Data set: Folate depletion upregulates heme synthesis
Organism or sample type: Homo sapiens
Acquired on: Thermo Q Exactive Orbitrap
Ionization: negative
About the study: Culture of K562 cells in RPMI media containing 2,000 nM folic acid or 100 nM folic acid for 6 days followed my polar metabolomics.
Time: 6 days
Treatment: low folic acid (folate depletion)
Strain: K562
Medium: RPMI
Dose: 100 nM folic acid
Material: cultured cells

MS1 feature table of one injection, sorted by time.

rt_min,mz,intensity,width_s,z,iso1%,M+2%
10.78,105.023,2.0e5,17,-,-,-
10.78,445.025,1.7e5,12,-,-,-
10.78,179.046,1.7e5,9,-,-,-
10.78,386.053,1.7e5,6,1,22,-
10.78,282.967,1.7e5,11,-,-,-
10.78,133.020,1.6e5,9,-,-,-
10.78,477.033,1.6e5,8,1,18,-
10.78,170.993,1.2e5,15,-,-,-
10.78,340.031,1.1e5,16,-,-,-
10.78,219.031,1.0e5,7,-,-,-
10.78,434.864,1.0e5,10,-,-,-
10.78,335.062,1.0e5,11,-,-,-
10.78,255.051,1.0e5,15,-,-,-
10.78,236.988,9.9e4,11,-,-,-
10.78,84.009,9.9e4,33,-,-,-
10.78,427.033,9.2e4,8,-,-,-
10.78,415.009,9.1e4,9,-,-,-
10.78,459.070,8.9e4,8,-,-,-
10.78,285.025,8.8e4,12,-,-,-
10.78,418.043,7.7e4,13,-,-,-
10.78,352.982,7.6e4,11,-,-,-
10.80,507.043,3.1e5,11,1,24,-
10.82,221.060,5.3e5,12,-,-,-
10.82,321.063,5.2e5,9,1,20,12
10.82,173.009,4.9e5,13,-,-,-
10.82,273.025,3.5e5,23,-,-,-
10.82,192.051,3.2e5,11,-,-,-
10.82,216.928,2.8e5,17,-,-,-
10.82,236.041,2.7e5,9,-,-,-
10.82,346.042,2.7e5,11,-,-,-
10.82,107.023,2.6e5,22,-,-,-
10.82,293.051,2.2e5,11,-,-,-
10.82,299.052,2.1e5,12,1,17,-
10.82,305.051,1.8e5,10,-,-,-
10.82,347.002,1.7e5,11,-,-,-
10.82,327.027,1.7e5,9,-,-,-
10.82,357.000,1.6e5,10,-,-,-
10.82,233.030,1.5e5,11,-,-,-
10.82,133.009,1.3e5,13,-,-,-
10.82,334.041,1.3e5,14,1,36,-
